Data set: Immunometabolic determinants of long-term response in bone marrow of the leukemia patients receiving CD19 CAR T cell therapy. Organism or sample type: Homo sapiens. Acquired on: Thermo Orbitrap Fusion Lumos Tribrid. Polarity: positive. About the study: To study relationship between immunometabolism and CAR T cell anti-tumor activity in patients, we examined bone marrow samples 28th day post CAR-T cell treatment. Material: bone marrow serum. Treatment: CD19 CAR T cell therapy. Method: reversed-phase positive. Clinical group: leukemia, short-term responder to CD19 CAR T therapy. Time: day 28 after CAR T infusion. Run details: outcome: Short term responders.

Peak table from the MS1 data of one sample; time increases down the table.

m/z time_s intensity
736.8219 55 2.1e6
266.9275 55 2.1e6
396.8853 55 1.7e6
300.9158 55 1.6e6
594.8306 55 1.6e6
557.8632 55 1.5e6
430.8733 55 9.8e5
826.8042 56 6.1e6
152.9471 56 5.8e6
470.8897 56 3.0e6
606.8646 56 2.5e6
538.8773 56 2.3e6
625.8507 56 2.1e6
591.8568 56 2.1e6
888.7732 56 2.1e6
727.8316 56 2.1e6
659.8446 56 2.0e6
804.8088 56 2.0e6
872.7953 56 1.7e6
956.7615 56 1.5e6
716.8338 56 1.2e6
792.8104 56 1.2e6
170.9577 56 9.5e5
292.9151 56 9.3e5
894.7910 56 5.0e6
594.8657 56 3.2e6
742.8391 56 3.0e6
962.7789 56 3.0e6
674.8515 56 2.7e6
693.8381 56 2.5e6
878.8128 56 2.4e6
795.8188 56 2.3e6
761.8252 56 2.2e6
897.7985 56 2.0e6
1030.7669 56 2.0e6
670.8407 56 1.9e6
790.8391 56 1.9e6
829.8123 56 1.8e6
738.8277 56 1.8e6
688.8577 56 1.8e6
931.7933 56 1.7e6
863.8066 56 1.6e6
946.8005 56 1.5e6
629.3609 56 1.3e6
965.7871 56 1.3e6
999.7819 56 1.3e6
821.8216 56 1.2e6
765.3353 56 1.2e6
867.3157 56 1.2e6
663.3543 56 1.0e6
1067.7676 56 9.5e5
272.9445 57 4.9e6
662.8530 57 4.8e6
798.8276 57 4.3e6
408.9195 57 4.2e6
730.8401 57 4.1e6
340.9319 57 3.2e6
866.8145 57 3.2e6
934.8027 57 2.6e6
304.8962 57 2.6e6
204.9570 57 2.2e6
440.8709 57 2.2e6
806.8151 57 1.9e6
508.8580 57 1.8e6
644.8330 57 1.8e6
756.8452 57 1.8e6
874.8019 57 1.8e6
712.8205 57 1.6e6
892.8192 57 1.6e6
654.8639 57 1.6e6
722.8519 57 1.6e6
576.8458 57 1.5e6
772.8200 57 1.5e6
704.8335 57 1.3e6
799.3290 57 1.3e6
942.7889 57 1.3e6
602.8534 57 1.2e6
926.8129 57 1.2e6
620.8710 57 1.0e6
697.3482 57 9.5e5
901.3098 57 9.5e5
935.3042 57 9.5e5
731.3412 57 9.3e5
597.8741 57 5.9e6
680.8690 57 4.0e6
775.8291 57 3.7e6
1036.7828 57 3.7e6
741.8357 57 3.6e6
816.8436 57 3.4e6
612.8817 57 3.3e6
544.8943 57 3.3e6
843.8162 57 3.1e6
563.8802 57 3.1e6
700.3567 57 3.0e6
476.9067 57 2.8e6
707.8418 57 2.8e6
673.8483 57 2.7e6
911.8036 57 2.6e6
639.8545 57 2.6e6
768.3440 57 2.5e6
1002.7938 57 2.5e6
1104.7695 57 2.4e6
666.3631 57 2.4e6
938.3120 57 2.3e6
870.3249 57 2.2e6
858.8265 57 2.1e6
1013.7849 57 2.1e6
780.8075 57 1.9e6
848.7946 57 1.8e6
1172.7563 57 1.5e6
1243.7528 57 1.4e6
824.8327 57 1.3e6
960.8061 57 1.2e6
916.7814 57 1.2e6
372.8832 57 1.2e6
571.8670 57 1.0e6
630.8611 57 9.7e5
869.8228 58 6.7e6
903.8167 58 6.1e6
937.8102 58 5.8e6
971.8041 58 4.9e6
130.0862 58 4.5e6
1005.7975 58 4.2e6
1039.7909 58 3.9e6
178.2887 58 3.7e6
748.8562 58 3.6e6
809.8230 58 3.2e6
877.8098 58 2.9e6
1073.7849 58 2.9e6
836.3309 58 2.9e6
884.8306 58 2.8e6
393.0834 58 2.6e6
725.8601 58 2.6e6
1107.7783 58 2.4e6
1141.7723 58 2.4e6
802.3376 58 2.3e6
861.8344 58 2.0e6
734.3505 58 2.0e6
904.3177 58 2.0e6
952.8179 58 1.9e6
979.7911 58 1.9e6
759.8538 58 1.8e6
793.8474 58 1.8e6
691.8664 58 1.8e6
657.8728 58 1.7e6
623.8793 58 1.7e6
945.7974 58 1.6e6
827.8417 58 1.5e6
605.8609 58 1.5e6
632.3692 58 1.5e6
972.3061 58 1.5e6
1006.2997 58 1.4e6
261.1309 58 1.2e6
598.3759 58 1.2e6
226.9632 58 1.1e6
1108.2803 58 8.9e5
1311.7413 58 8.8e5
155.0791 58 3.3e6
177.0611 58 3.2e6
133.0971 58 3.2e6
116.0706 58 2.7e6
1175.7661 58 1.6e6
652.9729 58 1.4e6
1209.7595 58 1.3e6
1081.7733 58 1.3e6
895.8276 58 1.2e6
1047.7774 58 9.5e5
449.0107 58 8.8e5
171.0628 58 8.8e5
1144.7800 59 7.0e6
531.0137 59 2.9e6
1145.2821 59 2.6e6
599.0015 59 2.4e6
173.0785 59 2.2e6
997.8102 59 2.1e6
1179.2758 59 2.0e6
802.9633 59 1.9e6
1133.4487 59 1.8e6
313.0362 59 1.7e6
854.8940 59 1.5e6
616.9390 59 1.5e6
888.8880 59 1.4e6
584.9854 59 1.4e6
720.9603 59 1.4e6
395.0390 59 1.2e6
956.8757 59 1.2e6
745.9061 59 1.1e6
1050.7866 59 7.0e6
635.3779 59 6.8e6
873.3332 59 6.8e6
191.0768 59 6.7e6
975.3143 59 6.3e6
941.3210 59 6.2e6
1246.7610 59 5.6e6
990.7865 59 5.6e6
745.3461 59 5.4e6
1009.3082 59 5.2e6
1084.7808 59 5.1e6
1212.7663 59 4.8e6
1043.3013 59 4.7e6
